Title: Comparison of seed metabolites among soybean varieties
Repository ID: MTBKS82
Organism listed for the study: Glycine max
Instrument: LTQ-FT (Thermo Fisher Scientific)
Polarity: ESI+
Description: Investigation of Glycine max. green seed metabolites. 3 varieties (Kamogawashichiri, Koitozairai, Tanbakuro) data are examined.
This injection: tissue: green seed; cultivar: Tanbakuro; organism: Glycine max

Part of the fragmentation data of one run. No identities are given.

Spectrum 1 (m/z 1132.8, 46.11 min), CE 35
ABUNDANT, 25-100% | 1101.5
LOW ABUNDANCE, 0-5% | 1043.3

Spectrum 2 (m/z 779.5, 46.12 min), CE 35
ABUNDANT, 25-100% | 235.0, 286.6, 376.2, 402.6, 500.4, 501.6, 518.3, 555.5, 591.8, 637.0, 665.1, 665.8, 709.5, 727.2, 742.2, 760.5, 761.4, 762.8
LESS ABUNDANT, 5-25% | 297.8, 418.8, 446.9, 489.5, 492.6, 574.5, 625.4, 681.4, 743.4, 747.1

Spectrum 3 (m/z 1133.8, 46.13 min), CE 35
ABUNDANT, 25-100% | 1101.5, 1102.5
LOW ABUNDANCE, 0-5% | 1043.3, 1044.6

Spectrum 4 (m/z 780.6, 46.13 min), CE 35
ABUNDANT, 25-100% | 333.2, 500.5, 518.5, 637.6, 642.2, 676.3, 682.5, 733.3
LESS ABUNDANT, 5-25% | 251.5, 315.6, 332.2, 375.3, 449.5, 469.6, 501.4, 520.3, 543.3, 561.8, 590.7, 595.6, 597.6, 618.7, 630.8, 647.5, 653.6, 667.7, 690.4, 762.4

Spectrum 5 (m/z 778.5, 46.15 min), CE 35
ABUNDANT, 25-100% | 500.4, 518.3, 573.5, 574.5, 664.9, 681.9, 741.5, 759.5, 760.5
LESS ABUNDANT, 5-25% | 282.3, 356.1, 394.5, 441.4, 501.1, 502.7, 550.2, 575.4, 577.7, 591.2, 634.9, 635.6, 647.0, 649.5, 667.7, 717.5, 727.3, 742.4, 766.9

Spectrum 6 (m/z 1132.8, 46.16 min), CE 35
ABUNDANT, 25-100% | 1101.5
LOW ABUNDANCE, 0-5% | 1043.5

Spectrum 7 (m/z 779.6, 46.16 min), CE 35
ABUNDANT, 25-100% | 283.2, 313.3, 314.1, 338.5, 358.3, 376.2, 402.6, 477.7, 500.3, 502.5, 518.5, 519.5, 551.8, 574.4, 590.3, 596.8, 597.5, 610.2, 638.7, 643.0, 650.0, 665.4, 667.8, 682.8, 697.2, 753.7, 759.9, 760.6

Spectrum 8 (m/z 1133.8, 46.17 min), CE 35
ABUNDANT, 25-100% | 1101.5, 1102.5

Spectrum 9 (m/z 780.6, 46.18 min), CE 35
ABUNDANT, 25-100% | 367.6, 500.3, 501.3, 502.6, 509.0, 518.2, 571.5, 637.4, 701.3, 760.8
LESS ABUNDANT, 5-25% | 277.6, 314.2, 351.2, 378.1, 442.6, 545.5, 596.5, 607.3, 617.4, 621.3, 667.3, 677.3, 678.9, 702.8, 709.4, 720.4, 729.4, 762.2

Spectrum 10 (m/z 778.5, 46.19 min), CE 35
ABUNDANT, 25-100% | 370.9, 500.3, 501.3, 518.5, 573.6, 667.3, 681.6, 760.6
LESS ABUNDANT, 5-25% | 267.4, 359.6, 377.9, 441.0, 488.2, 506.3, 519.6, 595.5, 605.5, 647.4, 651.8, 652.5, 699.3, 701.8, 709.3, 742.2, 742.9, 744.6, 745.5, 759.9

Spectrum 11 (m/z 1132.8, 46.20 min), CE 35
ABUNDANT, 25-100% | 1101.5

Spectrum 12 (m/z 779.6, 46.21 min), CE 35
ABUNDANT, 25-100% | 455.3, 500.4, 520.6, 574.6, 583.6, 594.6, 596.4, 598.8, 667.6, 729.7, 731.4, 742.7, 747.6, 760.3, 761.5
LESS ABUNDANT, 5-25% | 376.0, 379.7, 518.5, 535.7, 552.8, 577.2, 649.4, 666.0, 681.6, 683.8, 700.4, 711.7, 749.0

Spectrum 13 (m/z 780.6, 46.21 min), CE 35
ABUNDANT, 25-100% | 376.0, 401.3, 444.9, 495.2, 500.4, 501.3, 518.2, 520.1, 635.2, 666.4, 687.5, 711.5, 714.6, 724.7, 743.6, 760.8, 762.0
LESS ABUNDANT, 5-25% | 339.4, 341.5, 351.0, 398.9, 467.1, 560.5, 595.8, 599.5, 652.7, 716.8, 749.0

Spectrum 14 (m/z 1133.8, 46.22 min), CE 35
ABUNDANT, 25-100% | 1101.5, 1102.5

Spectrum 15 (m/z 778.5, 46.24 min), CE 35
ABUNDANT, 25-100% | 491.0, 500.6, 518.5, 667.6
LESS ABUNDANT, 5-25% | 375.9, 431.0, 486.5, 495.6, 501.3, 519.4, 523.3, 573.4, 574.7, 575.7, 595.7, 605.4, 614.9, 640.5, 648.6, 664.9, 665.7, 715.4, 727.0, 745.4, 758.4, 759.6, 760.6, 761.5

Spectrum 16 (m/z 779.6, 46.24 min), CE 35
ABUNDANT, 25-100% | 377.5, 447.0, 500.5, 502.2, 518.3, 519.5, 548.4, 576.7, 596.5, 597.5, 653.7, 666.7, 682.6, 729.1, 760.4, 761.5, 762.7
LESS ABUNDANT, 5-25% | 277.3, 308.2, 329.3, 396.3, 448.0, 490.6, 570.5, 665.5, 687.5, 708.2, 746.5

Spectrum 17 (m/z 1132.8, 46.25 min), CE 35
ABUNDANT, 25-100% | 1101.5
LOW ABUNDANCE, 0-5% | 1043.6, 1102.5

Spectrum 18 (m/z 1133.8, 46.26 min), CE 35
ABUNDANT, 25-100% | 1101.5, 1102.5

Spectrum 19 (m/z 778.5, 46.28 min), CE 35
ABUNDANT, 25-100% | 390.0, 500.6, 501.4, 518.3, 570.6, 665.6, 741.4, 759.3, 760.5
LESS ABUNDANT, 5-25% | 235.4, 315.3, 337.3, 358.2, 385.3, 386.5, 401.2, 432.5, 488.2, 519.5, 573.6, 574.6, 595.5, 629.5, 632.4, 633.5, 711.5, 721.6, 742.5

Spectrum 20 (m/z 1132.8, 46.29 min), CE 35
ABUNDANT, 25-100% | 1101.5
LOW ABUNDANCE, 0-5% | 1043.4

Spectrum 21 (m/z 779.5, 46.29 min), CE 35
ABUNDANT, 25-100% | 500.3, 501.4, 567.1, 597.4, 619.0, 680.5, 759.3, 761.5
LESS ABUNDANT, 5-25% | 378.3, 427.2, 470.3, 496.9, 518.6, 590.3, 632.6, 636.3, 647.7, 648.4, 659.0, 665.5, 666.2, 668.8, 699.7, 702.7, 726.0, 728.8, 743.1, 760.4

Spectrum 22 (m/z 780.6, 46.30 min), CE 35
ABUNDANT, 25-100% | 500.5
LESS ABUNDANT, 5-25% | 312.2, 378.0, 394.2, 501.5, 502.4, 505.6, 518.3, 519.8, 520.6, 566.2, 567.3, 595.4, 597.7, 617.6, 618.8, 631.6, 668.5, 698.4, 700.6, 705.9, 719.3, 727.2, 741.3, 761.1, 762.3, 763.7
LOW ABUNDANCE, 0-5% | 619.6

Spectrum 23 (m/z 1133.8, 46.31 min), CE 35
ABUNDANT, 25-100% | 1101.4, 1102.6

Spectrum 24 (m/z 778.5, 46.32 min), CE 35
ABUNDANT, 25-100% | 500.4, 501.4, 518.4, 573.4, 741.2, 743.3, 759.2, 760.1, 761.6
LESS ABUNDANT, 5-25% | 280.2, 282.1, 308.0, 337.4, 413.4, 457.7, 503.1, 545.6, 615.6, 631.7, 646.5, 649.3, 656.2, 666.2, 691.6, 700.4, 701.6, 724.4, 758.1

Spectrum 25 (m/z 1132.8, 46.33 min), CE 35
ABUNDANT, 25-100% | 1101.4
LOW ABUNDANCE, 0-5% | 665.4, 1043.5

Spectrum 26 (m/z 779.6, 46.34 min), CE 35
ABUNDANT, 25-100% | 279.4, 366.3, 493.4, 500.3, 502.4, 518.4, 547.6, 597.5, 617.8, 679.8, 681.5, 729.2, 743.1, 759.6, 760.4
LESS ABUNDANT, 5-25% | 335.0, 432.0, 501.5, 595.4, 648.6, 649.4, 659.3, 665.5, 668.7, 697.6, 701.7, 726.5, 747.5

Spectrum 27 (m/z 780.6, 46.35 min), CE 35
ABUNDANT, 25-100% | 500.4, 691.4
LESS ABUNDANT, 5-25% | 235.5, 285.2, 331.2, 355.5, 518.4, 593.5, 595.3, 597.7, 607.6, 617.6, 619.5, 635.1, 687.6, 689.5, 703.1, 729.7, 739.4, 743.2, 745.6, 761.4, 762.4
LOW ABUNDANCE, 0-5% | 317.3, 647.7, 649.5, 699.9, 701.4

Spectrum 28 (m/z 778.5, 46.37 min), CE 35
ABUNDANT, 25-100% | 467.4, 500.5, 518.4, 573.5, 666.6, 727.4, 759.1
LESS ABUNDANT, 5-25% | 337.4, 355.0, 373.6, 411.2, 434.3, 492.7, 504.1, 515.4, 537.4, 541.3, 549.5, 574.5, 575.6, 605.6, 623.6, 631.0, 643.2, 664.4, 665.1, 687.4, 761.5

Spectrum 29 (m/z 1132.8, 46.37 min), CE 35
ABUNDANT, 25-100% | 1101.5
LOW ABUNDANCE, 0-5% | 665.3, 1043.5

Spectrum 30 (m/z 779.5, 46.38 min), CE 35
ABUNDANT, 25-100% | 377.8, 500.3, 502.6, 518.4, 667.6
LESS ABUNDANT, 5-25% | 281.2, 432.3, 444.5, 447.3, 455.5, 492.3, 501.6, 503.7, 517.2, 576.6, 590.9, 598.0, 600.5, 601.8, 612.5, 615.8, 617.0, 618.6, 627.6, 631.6, 653.5, 701.3, 742.6

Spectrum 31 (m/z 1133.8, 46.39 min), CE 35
ABUNDANT, 25-100% | 1101.5, 1102.5
LOW ABUNDANCE, 0-5% | 1043.4

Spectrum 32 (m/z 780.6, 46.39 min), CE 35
ABUNDANT, 25-100% | 500.5, 501.6, 518.4, 532.2, 548.3, 553.4, 642.8, 667.4
LESS ABUNDANT, 5-25% | 308.2, 353.6, 365.3, 467.2, 493.5, 502.3, 519.5, 531.5, 566.4, 580.5, 605.2, 614.8, 617.5, 649.5, 650.6, 665.7, 729.7, 731.0, 761.5, 764.6

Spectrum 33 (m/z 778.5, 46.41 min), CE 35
ABUNDANT, 25-100% | 401.1, 500.5, 518.4, 519.5, 532.7, 573.6, 575.5, 585.3, 588.9, 595.4, 604.6, 631.3, 651.7, 658.6, 659.5, 667.6, 724.6, 725.6, 732.5, 740.6, 743.3, 746.4, 747.3
LESS ABUNDANT, 5-25% | 430.1, 452.6, 537.4, 594.2, 698.3

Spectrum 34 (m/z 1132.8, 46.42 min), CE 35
ABUNDANT, 25-100% | 1101.4
LOW ABUNDANCE, 0-5% | 1043.5, 1102.5

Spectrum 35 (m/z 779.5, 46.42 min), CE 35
ABUNDANT, 25-100% | 500.4, 501.8, 518.5, 668.7, 742.0, 759.5
LESS ABUNDANT, 5-25% | 332.4, 333.2, 337.3, 349.3, 426.4, 441.2, 490.2, 535.6, 546.7, 574.5, 576.5, 597.7, 599.7, 614.4, 627.4, 665.9, 698.0, 700.5, 730.6, 742.7, 760.4, 761.4

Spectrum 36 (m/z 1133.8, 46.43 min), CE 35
ABUNDANT, 25-100% | 1101.4, 1102.5
LOW ABUNDANCE, 0-5% | 1043.6

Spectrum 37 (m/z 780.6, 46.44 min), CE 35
ABUNDANT, 25-100% | 500.5, 518.3, 618.8
LESS ABUNDANT, 5-25% | 235.3, 265.2, 367.2, 375.7, 475.4, 487.4, 501.6, 502.4, 531.7, 585.9, 596.4, 617.3, 635.7, 638.3, 666.5, 667.8, 668.8, 688.4, 695.7, 701.7, 711.7, 723.5, 761.2, 761.9, 762.6

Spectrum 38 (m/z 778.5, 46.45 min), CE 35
ABUNDANT, 25-100% | 281.2, 375.9, 498.3, 500.4, 501.5, 548.3, 760.6, 761.4
LESS ABUNDANT, 5-25% | 317.4, 351.4, 463.6, 504.0, 518.3, 540.3, 543.6, 574.4, 587.5, 595.7, 600.8, 618.6, 622.3, 645.1, 648.2, 665.2, 667.4, 679.9, 743.6, 758.5

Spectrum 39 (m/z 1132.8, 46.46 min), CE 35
ABUNDANT, 25-100% | 1101.4
LOW ABUNDANCE, 0-5% | 1043.4, 1102.5

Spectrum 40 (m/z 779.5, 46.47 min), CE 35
ABUNDANT, 25-100% | 313.5, 500.4, 501.0, 502.8, 518.2, 520.3, 601.6, 613.8, 617.7, 651.5, 659.5, 679.2, 700.7, 701.7, 731.1
LESS ABUNDANT, 5-25% | 266.0, 385.7, 455.6, 487.5, 509.6, 549.6, 663.3, 669.3, 687.4, 717.4, 731.8, 747.3, 763.7

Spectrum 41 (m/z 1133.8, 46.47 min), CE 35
ABUNDANT, 25-100% | 1101.5, 1102.6

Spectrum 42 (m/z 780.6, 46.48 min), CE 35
ABUNDANT, 25-100% | 313.6, 453.4, 518.4, 618.8
LESS ABUNDANT, 5-25% | 310.8, 357.2, 372.5, 378.0, 378.7, 401.6, 479.4, 500.6, 501.5, 520.6, 543.8, 597.7, 643.4, 646.8, 661.4, 682.7, 695.4, 700.5, 709.4, 712.2, 743.5, 746.0, 746.8, 760.4

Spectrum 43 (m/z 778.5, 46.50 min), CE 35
ABUNDANT, 25-100% | 281.1, 349.7, 378.9, 380.0, 493.6, 500.5, 501.5, 502.3, 514.4, 518.5, 519.3, 554.0, 561.2, 567.6, 573.4, 574.7, 575.4, 605.5, 650.8, 659.0, 665.4, 688.1, 720.0, 732.3, 755.7, 758.7, 759.4, 760.4

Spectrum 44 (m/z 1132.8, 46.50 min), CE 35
ABUNDANT, 25-100% | 1101.4
LOW ABUNDANCE, 0-5% | 1043.4

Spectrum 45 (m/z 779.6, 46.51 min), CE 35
ABUNDANT, 25-100% | 500.3, 501.1, 666.2, 760.6
LESS ABUNDANT, 5-25% | 275.4, 370.2, 377.8, 435.4, 501.9, 516.8, 520.5, 559.6, 574.6, 614.5, 617.8, 625.1, 635.5, 657.4, 699.6, 709.9, 711.7, 716.0, 717.3, 725.2, 757.8, 761.5, 762.6, 769.1

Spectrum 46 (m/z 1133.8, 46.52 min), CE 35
ABUNDANT, 25-100% | 1101.4, 1102.5
LOW ABUNDANCE, 0-5% | 1043.4

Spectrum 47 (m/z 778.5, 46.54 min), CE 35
ABUNDANT, 25-100% | 375.9, 442.5, 500.3, 521.6, 573.5, 574.6, 578.4, 665.4, 691.8, 729.4, 742.4, 743.2, 760.2
LESS ABUNDANT, 5-25% | 310.0, 311.2, 356.1, 492.5, 501.5, 503.8, 518.7, 538.7, 575.6, 603.9, 613.5, 658.7, 685.4, 705.9, 707.8

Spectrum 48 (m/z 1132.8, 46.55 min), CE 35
ABUNDANT, 25-100% | 1101.5
LESS ABUNDANT, 5-25% | 1100.9
LOW ABUNDANCE, 0-5% | 665.4, 1043.4, 1102.6

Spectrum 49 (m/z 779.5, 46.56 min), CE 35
ABUNDANT, 25-100% | 377.9, 500.5, 574.6, 596.6, 599.5, 657.4, 667.4, 709.3, 725.9, 743.2, 746.5, 759.7, 760.4, 761.3
LESS ABUNDANT, 5-25% | 390.2, 445.6, 493.3, 518.3, 525.5, 577.4, 588.6, 630.7, 648.3, 659.1, 666.6, 671.4, 700.8, 734.9

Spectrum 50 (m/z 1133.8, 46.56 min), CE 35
ABUNDANT, 25-100% | 1101.5, 1102.5

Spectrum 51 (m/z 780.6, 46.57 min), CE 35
ABUNDANT, 25-100% | 500.4, 518.6, 519.6, 761.6
LESS ABUNDANT, 5-25% | 308.3, 310.0, 467.7, 469.4, 501.5, 502.3, 507.3, 522.4, 568.6, 578.5, 616.3, 617.2, 634.2, 655.6, 668.4, 679.5, 694.0, 703.2, 707.8, 709.5, 719.3, 720.5, 744.5, 762.8
